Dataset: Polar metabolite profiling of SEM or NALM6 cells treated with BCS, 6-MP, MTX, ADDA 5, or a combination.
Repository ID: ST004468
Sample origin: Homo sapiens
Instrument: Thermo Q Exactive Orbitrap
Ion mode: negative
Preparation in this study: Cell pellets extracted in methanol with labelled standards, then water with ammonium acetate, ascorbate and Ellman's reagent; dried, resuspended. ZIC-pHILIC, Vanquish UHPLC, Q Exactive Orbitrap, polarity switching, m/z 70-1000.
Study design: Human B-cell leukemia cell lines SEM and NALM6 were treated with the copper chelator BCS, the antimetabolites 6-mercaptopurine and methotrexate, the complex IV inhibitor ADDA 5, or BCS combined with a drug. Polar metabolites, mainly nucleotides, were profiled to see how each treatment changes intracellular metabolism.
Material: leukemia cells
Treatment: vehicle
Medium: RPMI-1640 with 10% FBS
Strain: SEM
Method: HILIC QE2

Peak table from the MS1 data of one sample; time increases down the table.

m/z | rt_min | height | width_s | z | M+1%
262.025 | 11.98 | 2.5e5 | 9 | - | -
322.972 | 11.98 | 1.2e6 | 13 | 1 | 8
263.022 | 11.98 | 9.4e5 | 12 | 1 | 10
245.011 | 11.98 | 5.1e5 | 12 | - | -
296.026 | 11.98 | 3.8e5 | 18 | - | -
110.971 | 11.98 | 3.2e5 | 18 | - | -
277.018 | 11.98 | 2.2e5 | 18 | - | -
150.953 | 11.98 | 2.0e5 | 10 | - | -
410.991 | 11.98 | 1.6e5 | 12 | 1 | 20
244.015 | 11.98 | 1.6e5 | 9 | - | -
338.967 | 11.98 | 1.5e5 | 15 | - | -
617.955 | 11.98 | 1.4e5 | 16 | 1 | 27
299.917 | 12.00 | 3.0e5 | 10 | - | -
320.993 | 12.00 | 1.7e5 | 14 | 1 | 27
133.016 | 12.01 | 1.3e6 | 43 | - | -
89.991 | 12.01 | 1.0e6 | 15 | - | -
128.969 | 12.01 | 9.3e5 | 13 | 1 | 12
292.068 | 12.01 | 5.7e5 | 16 | 1 | 13
290.948 | 12.01 | 5.1e5 | 10 | 1 | 16
90.992 | 12.01 | 4.7e5 | 15 | - | -
132.996 | 12.01 | 4.2e5 | 15 | - | -
221.939 | 12.01 | 3.9e5 | 9 | - | -
278.015 | 12.01 | 3.3e5 | 16 | - | -
154.949 | 12.01 | 2.8e5 | 10 | - | -
588.076 | 12.01 | 2.5e5 | 11 | - | -
321.008 | 12.01 | 2.2e5 | 17 | - | -
204.980 | 12.01 | 2.2e5 | 10 | - | -
149.956 | 12.01 | 2.1e5 | 13 | - | -
270.992 | 12.01 | 1.8e5 | 22 | - | -
273.006 | 12.01 | 1.7e5 | 12 | - | -
364.053 | 12.03 | 1.7e6 | 15 | 1 | 16
289.001 | 12.03 | 1.6e5 | 16 | - | -
96.960 | 12.03 | 1.9e6 | 10 | - | -
88.991 | 12.03 | 3.5e5 | 9 | - | -
226.933 | 12.03 | 3.1e5 | 10 | - | -
200.954 | 12.03 | 2.8e5 | 12 | - | -
89.010 | 12.03 | 2.2e5 | 10 | - | -
202.942 | 12.03 | 2.2e5 | 13 | - | -
300.914 | 12.03 | 2.2e5 | 10 | - | -
304.012 | 12.03 | 1.7e5 | 13 | - | -
199.009 | 12.03 | 1.5e5 | 66 | - | -
219.063 | 12.03 | 1.4e5 | 10 | - | -
88.992 | 12.03 | 1.4e5 | 13 | - | -
376.895 | 12.05 | 1.3e5 | 9 | - | -
215.057 | 12.06 | 1.8e5 | 18 | - | -
165.050 | 12.06 | 1.6e5 | 6 | - | -
155.036 | 12.06 | 1.6e5 | 18 | - | -
210.973 | 12.08 | 2.4e5 | 15 | - | -
200.966 | 12.08 | 2.3e5 | 18 | - | -
129.094 | 12.08 | 1.3e5 | 398 | - | -
232.047 | 12.08 | 1.3e5 | 16 | - | -
288.950 | 12.10 | 1.6e5 | 15 | - | -
418.030 | 12.13 | 1.4e5 | 25 | 1 | 9
203.021 | 12.13 | 1.4e5 | 15 | - | -
113.026 | 12.16 | 1.5e5 | 74 | - | -
261.073 | 12.16 | 1.3e5 | 12 | - | -
320.063 | 12.18 | 2.6e5 | 24 | 1 | 17
105.020 | 12.21 | 1.3e6 | 17 | - | -
231.015 | 12.21 | 2.9e5 | 14 | - | -
72.993 | 12.21 | 2.7e5 | 14 | - | -
594.927 | 12.21 | 2.5e5 | 11 | - | -
235.010 | 12.23 | 8.1e5 | 14 | - | -
392.904 | 12.23 | 2.6e5 | 17 | - | -
98.956 | 12.23 | 1.8e5 | 30 | - | -
442.018 | 12.25 | 3.4e5 | 16 | - | -
504.930 | 12.26 | 1.5e6 | 15 | 1 | 22
251.962 | 12.26 | 6.8e5 | 14 | 2 | 27
194.928 | 12.26 | 6.0e5 | 15 | - | -
402.995 | 12.26 | 4.1e5 | 15 | - | -
118.943 | 12.26 | 3.4e5 | 38 | - | -
302.967 | 12.26 | 1.7e5 | 11 | - | -
306.998 | 12.26 | 1.4e5 | 12 | - | -
362.085 | 12.28 | 3.5e5 | 14 | 1 | 10
186.005 | 12.28 | 6.9e5 | 15 | - | -
216.910 | 12.28 | 4.8e5 | 21 | - | -
142.016 | 12.28 | 3.7e5 | 18 | - | -
111.021 | 12.28 | 1.6e5 | 20 | - | -
174.042 | 12.31 | 2.1e5 | 15 | - | -
492.933 | 12.31 | 2.0e5 | 17 | 1 | 9
365.037 | 12.33 | 3.1e5 | 17 | 1 | 13
440.049 | 12.33 | 2.7e5 | 10 | - | -
318.047 | 12.33 | 2.1e5 | 17 | - | -
124.018 | 12.36 | 1.8e6 | 11 | 1 | 6
216.016 | 12.36 | 1.7e6 | 17 | 1 | 8
123.010 | 12.36 | 1.4e6 | 14 | - | -
111.010 | 12.36 | 1.3e6 | 33 | - | -
125.026 | 12.36 | 8.5e5 | 17 | 1 | 7
305.063 | 12.36 | 2.7e5 | 12 | - | -
422.039 | 12.36 | 2.0e5 | 25 | - | -
415.956 | 12.36 | 1.9e5 | 15 | - | -
316.031 | 12.36 | 1.8e5 | 14 | - | -
433.030 | 12.36 | 1.3e5 | 19 | - | -
293.052 | 12.36 | 1.3e5 | 15 | - | -
290.968 | 12.38 | 1.8e5 | 15 | - | -
438.034 | 12.38 | 1.5e5 | 13 | - | -
177.005 | 12.38 | 1.3e5 | 24 | - | -
212.990 | 12.41 | 1.6e5 | 17 | - | -
244.047 | 12.43 | 4.3e5 | 12 | 1 | 11
391.033 | 12.43 | 1.9e5 | 29 | - | -
111.010 | 12.46 | 1.4e6 | 20 | 1 | 6
310.989 | 12.48 | 2.3e5 | 15 | - | -
163.026 | 12.49 | 2.1e6 | 17 | 1 | 5
338.989 | 12.49 | 2.8e5 | 24 | - | -
604.071 | 12.51 | 1.8e5 | 14 | 1 | 20
100.988 | 12.54 | 1.3e5 | 6 | - | -
481.978 | 12.56 | 1.2e6 | 17 | 1 | 11
503.946 | 12.56 | 3.5e5 | 14 | - | -
395.084 | 12.56 | 1.3e5 | 42 | - | -
251.470 | 12.59 | 4.7e5 | 14 | 2 | 27
201.041 | 12.59 | 2.3e5 | 17 | - | -
453.089 | 12.61 | 1.9e5 | 29 | - | -
335.062 | 12.61 | 1.0e6 | 85 | - | -
363.038 | 12.61 | 3.8e5 | 20 | - | -
421.063 | 12.61 | 3.8e5 | 18 | 1 | 18
219.015 | 12.61 | 2.3e5 | 12 | - | -
333.047 | 12.61 | 1.9e5 | 40 | - | -
382.063 | 12.64 | 4.1e5 | 14 | 1 | 17
449.058 | 12.64 | 3.0e5 | 12 | 1 | 21
198.063 | 12.64 | 2.0e5 | 6 | - | -
402.012 | 12.66 | 1.4e5 | 17 | 1 | 9
381.049 | 12.66 | 1.1e6 | 15 | 1 | 12
247.010 | 12.66 | 4.6e5 | 12 | - | -
344.977 | 12.68 | 1.9e5 | 12 | 1 | 7
359.026 | 12.68 | 1.6e5 | 19 | - | -
110.992 | 12.69 | 1.4e6 | 8 | - | -
197.976 | 12.69 | 7.3e5 | 18 | - | -
337.042 | 12.69 | 3.9e5 | 30 | 1 | 17
197.974 | 12.69 | 3.0e5 | 9 | - | -
452.105 | 12.69 | 1.7e5 | 25 | - | -
380.053 | 12.71 | 3.0e5 | 15 | - | -
286.068 | 12.71 | 2.0e5 | 9 | - | -
184.026 | 12.71 | 1.8e5 | 15 | - | -
335.026 | 12.71 | 1.3e5 | 22 | - | -
360.058 | 12.73 | 2.4e5 | 15 | 1 | 6
87.009 | 12.74 | 6.1e5 | 9 | - | -
304.079 | 12.74 | 3.9e5 | 11 | 1 | 11
125.008 | 12.74 | 3.6e5 | 17 | - | -
274.057 | 12.74 | 2.9e5 | 16 | - | -
123.995 | 12.74 | 1.7e5 | 12 | - | -
154.986 | 12.74 | 1.6e5 | 9 | - | -
198.987 | 12.76 | 1.1e6 | 18 | - | -
136.995 | 12.76 | 6.6e5 | 18 | - | -
125.996 | 12.76 | 5.0e5 | 20 | - | -
166.016 | 12.76 | 2.6e5 | 18 | - | -
140.037 | 12.76 | 2.4e5 | 15 | - | -
154.006 | 12.76 | 2.1e5 | 14 | - | -
125.000 | 12.76 | 1.5e5 | 14 | - | -
219.052 | 12.76 | 1.5e5 | 14 | - | -
205.161 | 12.76 | 1.3e5 | 82 | - | -
98.490 | 12.76 | 1.3e5 | 6 | - | -
108.005 | 12.79 | 2.0e6 | 11 | 1 | 8
151.995 | 12.79 | 1.9e6 | 17 | - | -
135.988 | 12.79 | 9.0e5 | 15 | - | -
108.000 | 12.79 | 5.7e5 | 17 | - | -
418.963 | 12.79 | 3.6e5 | 12 | 1 | 23
390.068 | 12.79 | 3.0e5 | 12 | 1 | 16
291.036 | 12.79 | 2.3e5 | 19 | 1 | 4
330.047 | 12.79 | 2.2e5 | 14 | - | -
137.037 | 12.79 | 1.9e5 | 51 | - | -
169.015 | 12.79 | 1.7e5 | 79 | - | -
336.066 | 12.79 | 1.5e5 | 66 | - | -
309.964 | 12.79 | 1.4e5 | 5 | - | -
407.028 | 12.81 | 1.6e6 | 5 | - | -
505.988 | 12.81 | 1.6e6 | 3 | 1 | 9
422.039 | 12.81 | 1.3e6 | 5 | - | -
424.054 | 12.81 | 1.3e6 | 3 | 1 | 7
458.902 | 12.81 | 1.2e6 | 3 | 1 | 15
138.987 | 12.81 | 1.1e6 | 14 | - | -
427.054 | 12.81 | 1.0e6 | 3 | - | -
409.043 | 12.81 | 9.5e5 | 3 | - | -
351.038 | 12.81 | 8.0e5 | 5 | - | -
125.004 | 12.81 | 6.9e5 | 18 | - | -
379.033 | 12.81 | 6.9e5 | 6 | - | -
364.991 | 12.81 | 6.7e5 | 3 | 1 | 22
168.985 | 12.81 | 6.4e5 | 18 | - | -
263.475 | 12.81 | 6.2e5 | 3 | - | -
404.028 | 12.81 | 6.1e5 | 5 | - | -
527.956 | 12.81 | 5.5e5 | 3 | 1 | 33
391.033 | 12.81 | 5.5e5 | 4 | - | -
406.044 | 12.81 | 4.9e5 | 3 | 1 | 18
276.987 | 12.81 | 3.8e5 | 5 | - | -
363.069 | 12.81 | 3.4e5 | 5 | - | -
353.053 | 12.81 | 3.4e5 | 5 | - | -
392.904 | 12.81 | 3.2e5 | 3 | - | -
134.049 | 12.81 | 3.0e5 | 6 | - | -
260.993 | 12.81 | 2.8e5 | 5 | - | -
166.056 | 12.81 | 2.5e5 | 342 | - | -
320.063 | 12.81 | 2.4e5 | 4 | - | -
423.057 | 12.81 | 2.2e5 | 5 | - | -
492.931 | 12.81 | 2.1e5 | 5 | - | -
378.049 | 12.81 | 2.0e5 | 11 | - | -
365.055 | 12.81 | 1.6e5 | 5 | - | -
405.047 | 12.81 | 1.6e5 | 5 | - | -
393.048 | 12.81 | 1.6e5 | 5 | - | -
94.996 | 12.81 | 1.5e5 | 11 | - | -
111.996 | 12.81 | 1.5e5 | 12 | - | -
409.099 | 12.81 | 1.3e5 | 5 | - | -
416.947 | 12.81 | 1.3e5 | 6 | - | -
237.125 | 12.81 | 1.3e5 | 8 | - | -
410.960 | 12.81 | 1.3e5 | 5 | - | -
